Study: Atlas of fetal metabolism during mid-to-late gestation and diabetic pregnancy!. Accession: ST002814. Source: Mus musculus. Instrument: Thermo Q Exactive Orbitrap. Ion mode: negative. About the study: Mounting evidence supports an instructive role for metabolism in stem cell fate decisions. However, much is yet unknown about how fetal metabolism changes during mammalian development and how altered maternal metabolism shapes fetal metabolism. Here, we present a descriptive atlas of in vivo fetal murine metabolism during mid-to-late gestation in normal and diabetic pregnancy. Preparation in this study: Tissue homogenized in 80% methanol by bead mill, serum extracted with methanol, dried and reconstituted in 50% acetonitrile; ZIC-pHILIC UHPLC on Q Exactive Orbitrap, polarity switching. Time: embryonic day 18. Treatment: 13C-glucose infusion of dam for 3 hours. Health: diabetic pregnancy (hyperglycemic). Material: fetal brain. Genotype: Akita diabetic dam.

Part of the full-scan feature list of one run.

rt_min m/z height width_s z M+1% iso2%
10.89 191.033 2.3e4 30 - - -
10.89 191.949 2.3e4 30 - - -
10.89 191.001 2.2e4 30 - - -
10.89 234.982 2.0e4 37 - - -
10.89 154.964 1.5e4 16 - - -
10.89 192.003 1.1e4 13 - - -
10.89 228.203 7.8e3 27 - - -
10.94 345.007 1.9e5 30 - - -
10.94 343.000 1.2e5 30 - - -
10.94 344.004 8.3e4 27 - - -
10.94 175.023 7.7e4 34 - - -
10.94 205.034 7.4e4 23 - - -
10.94 190.990 5.6e4 27 - - -
10.94 404.129 4.2e4 17 - - -
10.94 170.494 3.0e4 27 - - -
10.94 169.491 3.0e4 30 - - -
10.94 493.451 2.5e4 20 - - -
10.94 191.055 2.0e4 30 - - -
10.94 230.985 1.3e4 472 - - -
10.94 504.439 1.3e4 13 - - -
10.94 253.085 1.2e4 34 - - -
10.94 127.038 1.1e4 469 - - -
10.94 141.018 1.1e4 37 - - -
10.94 365.985 9.8e3 24 - - -
11.00 503.943 1.7e5 27 - - -
11.00 264.974 7.0e4 27 2 22 -
11.00 249.143 6.4e4 23 - - -
11.00 260.474 5.7e4 31 - - -
11.00 402.009 5.7e4 27 - - -
11.00 361.972 2.9e4 48 - - -
11.00 362.976 2.8e4 31 - - -
11.00 363.979 2.7e4 37 - - -
11.00 366.989 2.4e4 31 - - -
11.00 187.144 2.3e4 20 - - -
11.00 191.036 2.3e4 30 - - -
11.00 171.999 2.3e4 34 - - -
11.00 300.457 2.1e4 27 - - -
11.00 521.954 2.0e4 27 - - -
11.00 184.951 2.0e4 45 - - -
11.00 244.045 1.8e4 20 - - -
11.00 190.996 1.7e4 34 - - -
11.00 184.953 1.5e4 24 - - -
11.00 125.034 1.2e4 20 - - -
11.00 525.941 8.9e3 20 - - -
11.05 525.016 4.6e4 17 - - -
11.05 525.923 3.8e4 27 1 47 -
11.05 128.070 3.8e4 31 - - -
11.05 503.958 3.8e4 27 - - -
11.05 252.467 3.7e4 24 - - -
11.05 189.123 2.4e4 24 - - -
11.05 505.944 1.9e4 20 - - -
11.05 579.951 1.6e4 17 - - -
11.05 272.971 1.6e4 24 - - -
11.05 364.982 1.3e4 41 - - -
11.05 547.907 8.5e3 17 - - -
11.11 304.077 2.0e5 20 1 12 -
11.11 304.059 1.1e5 21 1 9 -
11.11 370.018 3.5e4 27 - - -
11.11 152.925 2.2e4 93 - - -
11.11 286.067 1.9e4 13 - - -
11.11 326.059 1.5e4 13 - - -
11.11 252.923 1.4e4 69 - - -
11.11 254.912 1.3e4 55 - - -
11.11 402.054 1.2e4 13 - - -
11.11 184.936 1.1e4 49 - - -
11.11 105.018 9.0e3 79 - - -
11.17 248.022 2.7e4 27 - - -
11.17 260.891 1.3e4 76 - - -
11.17 338.047 1.2e4 24 - - -
11.17 220.898 7.9e3 31 - - -
11.22 422.085 7.0e4 17 - - -
11.22 131.081 5.5e4 28 - - -
11.22 116.981 2.9e4 31 - - -
11.22 328.057 1.7e4 124 - - -
11.22 368.997 9.3e3 17 - - -
11.28 432.968 4.7e4 24 - - -
11.28 432.124 3.2e4 21 - - -
11.28 286.012 2.6e4 93 - - -
11.28 464.095 2.5e4 14 - - -
11.28 467.105 1.9e4 14 - - -
11.28 196.927 1.6e4 79 - - -
11.28 386.032 1.3e4 18 - - -
11.28 161.007 1.2e4 21 - - -
11.34 118.950 6.1e4 155 - - -
11.34 136.948 2.9e4 89 - - -
11.34 235.952 2.2e4 28 - - -
11.34 247.962 1.8e4 14 - - -
11.34 238.909 1.6e4 89 - - -
11.34 161.992 1.2e4 143 - - -
11.40 238.869 1.5e5 31 - - -
11.40 237.870 1.4e5 31 - - -
11.40 234.871 1.3e5 25 - - -
11.40 242.871 9.1e4 28 - - -
11.40 236.869 8.9e4 25 - - -
11.40 239.870 8.7e4 28 - - -
11.40 162.892 5.1e4 28 - - -
11.40 160.891 3.5e4 28 - - -
11.40 159.892 3.3e4 31 - - -
11.40 320.976 3.1e4 14 - - -
11.40 156.893 3.0e4 28 - - -
11.40 158.891 2.4e4 24 - - -
11.40 164.894 2.3e4 31 - - -
11.40 318.846 2.2e4 21 - - -
11.40 161.892 2.0e4 31 - - -
11.40 315.847 1.8e4 17 - - -
11.40 316.846 1.7e4 25 - - -
11.40 241.869 1.2e4 17 - - -
11.40 312.848 1.0e4 14 - - -
11.46 147.028 1.8e5 35 1 6 -
11.46 302.050 6.4e4 17 - - -
11.46 171.958 1.1e4 73 - - -
11.46 76.990 8.7e3 79 - - -
11.52 168.989 1.2e5 21 - - -
11.52 360.969 1.1e5 24 - - -
11.52 382.951 2.9e4 25 - - -
11.52 436.964 1.8e4 17 - - -
11.52 254.990 1.4e4 14 - - -
11.52 550.074 1.1e4 17 - - -
11.52 416.964 9.0e3 14 - - -
11.52 75.993 8.2e3 59 - - -
11.57 582.034 7.8e4 17 1 56 -
11.57 94.991 7.3e4 55 - - -
11.57 585.044 6.6e4 17 1 16 -
11.57 601.007 5.3e4 17 1 31 -
11.57 404.129 3.0e4 17 - - -
11.57 289.009 2.7e4 17 - - -
11.57 182.996 2.4e4 24 - - -
11.57 622.989 2.2e4 17 - - -
11.57 458.946 1.9e4 28 - - -
11.57 418.108 1.1e4 14 - - -
11.64 173.007 1.6e5 21 - - -
11.64 237.006 3.5e4 17 - - -
11.64 497.063 1.5e4 14 - - -
11.64 307.994 1.2e4 76 - - -
11.64 376.098 1.1e4 14 - - -
11.69 559.926 1.8e4 28 - - -
11.69 279.071 1.5e4 21 - - -
11.69 663.907 1.3e4 21 - - -
11.69 187.119 1.1e4 21 - - -
11.69 145.012 9.6e3 52 - - -
11.69 253.085 7.9e3 41 - - -
11.75 271.472 1.2e5 31 2 20 -
11.75 159.112 5.7e4 24 - - -
11.75 565.929 5.0e4 31 1 23 21
11.75 196.893 2.5e4 52 - - -
11.75 641.926 1.6e4 28 - - -
11.75 199.105 1.5e4 21 - - -
11.75 581.908 1.3e4 28 - - -
11.75 243.095 1.1e4 14 - - -
11.75 159.101 8.2e3 56 - - -
11.81 182.991 4.6e4 51 - - -
11.81 272.470 1.8e4 28 - - -
11.86 116.941 2.0e4 38 - - -
11.86 273.890 1.7e4 48 - - -
11.86 184.936 1.5e4 31 - - -
11.86 587.912 1.4e4 28 - - -
11.86 116.922 1.3e4 21 - - -
11.86 166.060 9.1e3 73 - - -
11.86 173.117 8.7e3 55 - - -
11.92 187.904 1.6e4 62 - - -
11.92 282.905 1.0e4 45 - - -
11.92 165.942 9.7e3 56 - - -
11.92 347.986 9.2e3 18 - - -
11.92 201.985 8.2e3 28 - - -
11.98 206.045 7.9e4 90 - - -
11.98 116.924 1.7e4 24 - - -
11.98 264.907 1.7e4 73 - - -
11.98 274.879 1.6e4 38 - - -
11.98 148.960 1.6e4 63 - - -
11.98 182.982 1.4e4 17 - - -
11.98 174.916 1.3e4 79 - - -
11.98 485.196 1.2e4 28 - - -
11.98 167.943 1.1e4 66 - - -
11.98 305.993 9.4e3 52 - - -
11.98 166.029 7.8e3 62 - - -
12.04 143.914 1.9e5 65 - - -
12.04 323.144 8.1e4 28 - - -
12.04 196.902 6.4e4 45 - - -
12.04 273.882 3.8e4 42 - - -
12.04 176.940 3.5e4 80 - - -
12.04 290.892 3.0e4 42 - - -
12.04 290.028 2.9e4 69 - - -
12.04 192.918 2.4e4 83 - - -
12.04 134.893 2.2e4 44 - - -
12.04 316.888 1.9e4 48 - - -
12.04 194.950 1.8e4 66 - - -
12.04 345.126 1.7e4 24 - - -
12.04 312.900 1.2e4 52 - - -
12.04 240.888 1.0e4 66 - - -
12.04 214.932 9.5e3 28 - - -
12.04 270.887 9.1e3 38 - - -
12.04 238.887 8.7e3 28 - - -
12.04 291.892 8.1e3 21 - - -
12.04 156.907 8.0e3 24 - - -
12.04 328.877 7.9e3 24 - - -
12.09 272.882 1.8e5 45 - - -
12.09 114.932 1.3e5 45 - - -
12.09 156.941 1.0e5 76 - - -
12.09 140.964 9.8e4 69 1 11 13
12.09 192.910 8.8e4 41 - - -
